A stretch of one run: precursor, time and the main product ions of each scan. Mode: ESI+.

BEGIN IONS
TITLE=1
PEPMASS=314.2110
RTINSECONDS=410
146.0600 117
158.0608 41
159.0678 110
172.0765 70
174.0543 78
175.0620 213
176.0671 56
184.0764 73
188.0693 111
314.2105 999
END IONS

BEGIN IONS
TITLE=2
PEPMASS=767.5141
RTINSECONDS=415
184.0715 18
207.1228 13
263.0656 14
288.1963 16
290.0067 13
370.7351 13
371.2793 23
378.1558 12
392.7347 13
767.5134 999
END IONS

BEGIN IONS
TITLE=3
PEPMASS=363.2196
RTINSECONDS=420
73.0297 246
74.0320 33
85.1023 43
105.0005 999
159.0114 41
177.0214 235
184.2072 33
195.0320 53
324.3622 50
325.3643 34
END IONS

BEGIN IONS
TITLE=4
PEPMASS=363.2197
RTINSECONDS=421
71.0865 47
73.0298 129
77.0058 36
85.1016 51
105.0008 999
106.0028 88
106.9959 40
177.0209 135
184.2053 36
325.3662 36
END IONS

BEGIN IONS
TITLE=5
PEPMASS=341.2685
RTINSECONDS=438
153.1284 142
158.0600 148
159.0682 999
162.0559 205
172.0745 674
173.0813 139
175.0612 247
184.0757 132
200.1072 213
324.2313 201
END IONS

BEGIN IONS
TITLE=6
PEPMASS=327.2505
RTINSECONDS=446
159.0676 428
160.0728 106
172.0750 802
173.0815 198
174.0850 25
186.0899 83
186.2209 193
200.1063 42
214.1219 34
327.2503 999
END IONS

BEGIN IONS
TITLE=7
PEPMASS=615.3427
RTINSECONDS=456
189.1155 22
193.0815 35
197.0780 23
314.2133 23
327.2494 27
345.1597 479
346.1652 156
426.2267 36
543.3217 25
615.3435 999
END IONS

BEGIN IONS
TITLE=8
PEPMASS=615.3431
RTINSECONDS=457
189.1164 22
205.1073 21
317.1249 19
345.1603 326
346.1660 134
347.1739 28
426.2289 20
489.2446 16
575.3125 16
615.3436 999
END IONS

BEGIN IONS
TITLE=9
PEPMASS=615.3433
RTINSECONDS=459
167.1406 55
245.0372 67
286.1790 42
343.1388 48
345.1586 377
346.1689 205
347.1723 38
426.2335 42
557.3043 40
615.3429 999
END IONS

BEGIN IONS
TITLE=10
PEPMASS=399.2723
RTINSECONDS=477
100.0744 23
107.0896 26
114.0579 23
125.1038 33
167.0716 22
183.1351 24
197.0724 23
209.0779 34
311.2938 33
399.2711 999
END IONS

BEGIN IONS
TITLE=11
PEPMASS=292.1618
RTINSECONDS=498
159.0678 999
160.0735 42
163.0981 54
173.0829 97
221.1308 77
228.1412 37
233.1291 39
255.1242 47
256.1511 100
292.1620 124
END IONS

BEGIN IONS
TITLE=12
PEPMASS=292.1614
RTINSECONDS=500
159.0679 999
160.0741 51
163.0989 55
173.0823 120
179.0825 50
189.1151 43
221.1310 91
242.1485 43
256.1524 73
292.1630 102
END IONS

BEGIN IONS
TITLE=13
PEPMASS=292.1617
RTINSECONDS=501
159.0679 999
163.0989 107
173.0830 276
185.0800 68
189.1125 127
227.1148 69
228.1396 70
256.1512 104
278.1476 118
292.1595 185
END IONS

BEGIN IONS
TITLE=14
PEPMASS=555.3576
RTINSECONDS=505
110.0653 56
260.1665 121
313.0981 64
341.1293 72
411.2059 67
418.3141 58
537.3480 999
538.3496 434
539.3578 144
555.3542 97
END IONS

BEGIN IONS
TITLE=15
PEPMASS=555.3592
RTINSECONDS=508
179.1434 76
184.0762 60
260.1649 140
313.0942 57
327.1118 67
363.1720 67
537.3482 999
538.3514 380
539.3591 90
555.3608 139
END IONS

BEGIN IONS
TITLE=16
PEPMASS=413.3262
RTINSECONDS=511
72.0833 67
109.1003 86
137.1326 71
163.1482 115
179.1458 134
181.1558 103
300.2010 84
320.2584 71
321.2631 76
413.3239 999
END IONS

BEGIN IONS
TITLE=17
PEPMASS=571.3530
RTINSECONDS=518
286.1782 197
313.1004 287
314.1024 320
411.2075 408
427.2048 170
437.2226 157
438.2222 150
535.3417 180
553.3412 999
554.3400 296
END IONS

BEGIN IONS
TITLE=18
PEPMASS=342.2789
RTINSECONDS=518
80.9497 56
85.1050 80
86.0983 71
127.0873 45
139.0746 66
159.0672 72
163.0778 64
240.2316 83
246.8784 48
342.2805 999
END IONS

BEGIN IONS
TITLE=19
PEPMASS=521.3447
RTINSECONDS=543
232.0603 96
235.0803 72
260.1643 258
261.1668 128
307.1872 255
351.2168 141
361.2351 112
379.2457 483
519.2632 401
521.3475 999
END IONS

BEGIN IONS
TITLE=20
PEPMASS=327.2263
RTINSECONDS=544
98.9852 136
172.0744 295
184.2039 156
186.2202 999
187.2288 185
190.0349 173
210.0781 300
306.6768 173
310.3084 257
327.2296 502
END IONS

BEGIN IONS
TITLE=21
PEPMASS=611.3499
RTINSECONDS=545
260.1626 54
296.2024 60
314.2143 35
327.2237 201
328.2342 41
345.1618 72
356.2965 122
410.3011 36
525.0601 40
611.3463 999
END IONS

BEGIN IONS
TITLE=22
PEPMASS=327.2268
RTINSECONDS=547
153.0901 219
175.0143 210
175.0622 272
186.2224 999
210.0791 450
214.0818 245
225.0731 205
253.0712 232
284.2959 504
285.2976 334
END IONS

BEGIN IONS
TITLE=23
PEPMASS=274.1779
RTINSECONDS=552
103.0458 50
118.0672 49
144.0793 39
147.0769 68
167.0603 45
172.0836 41
175.0611 385
188.0696 137
202.0853 47
274.1783 999
END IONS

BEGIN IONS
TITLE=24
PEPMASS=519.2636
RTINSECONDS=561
123.0408 46
171.1392 38
258.1489 83
260.1637 219
308.1111 58
351.1360 33
463.3064 66
479.2787 60
517.3756 36
519.2616 999
END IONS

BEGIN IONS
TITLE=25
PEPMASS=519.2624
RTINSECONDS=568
97.0659 26
260.1649 205
261.1649 29
261.2036 25
308.1137 39
363.1702 49
421.1542 29
504.2266 25
517.3732 27
519.2606 999
END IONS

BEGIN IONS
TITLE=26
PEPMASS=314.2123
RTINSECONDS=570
85.0296 84
146.0584 180
157.0894 98
172.0726 190
175.0621 560
188.0702 323
202.0858 111
210.0790 131
268.1015 75
314.2108 999
END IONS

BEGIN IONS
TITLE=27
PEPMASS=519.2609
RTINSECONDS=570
160.0971 34
212.0922 83
237.1125 35
260.1649 149
261.1666 48
364.1768 44
388.1683 32
517.3456 56
517.3713 57
519.2609 999
END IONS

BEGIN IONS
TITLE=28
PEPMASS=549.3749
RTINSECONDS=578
211.0892 172
212.0960 191
260.1676 117
288.1991 122
298.3493 168
361.2375 135
363.1782 145
379.2459 178
407.2787 253
549.3750 999
END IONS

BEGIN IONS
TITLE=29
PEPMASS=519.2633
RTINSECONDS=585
123.0400 18
167.0388 23
169.0161 21
251.1261 19
260.1619 91
261.1682 49
364.1666 26
419.2422 28
517.4260 20
519.2596 999
END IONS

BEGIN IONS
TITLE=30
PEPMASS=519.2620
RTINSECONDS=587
127.0724 26
232.0620 28
260.1663 176
261.1703 46
293.1056 23
363.1685 26
364.1762 46
517.2464 32
517.3699 44
519.2613 999
END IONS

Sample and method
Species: Pseudomonas aeruginosa
MS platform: impact
Strain: PAO1
Setting: static 24-well plate, 37 C
Medium: LB
Time: 72 h
Title: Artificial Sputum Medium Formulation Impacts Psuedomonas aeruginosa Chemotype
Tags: artificial sputum medium, ASM, Biofilm
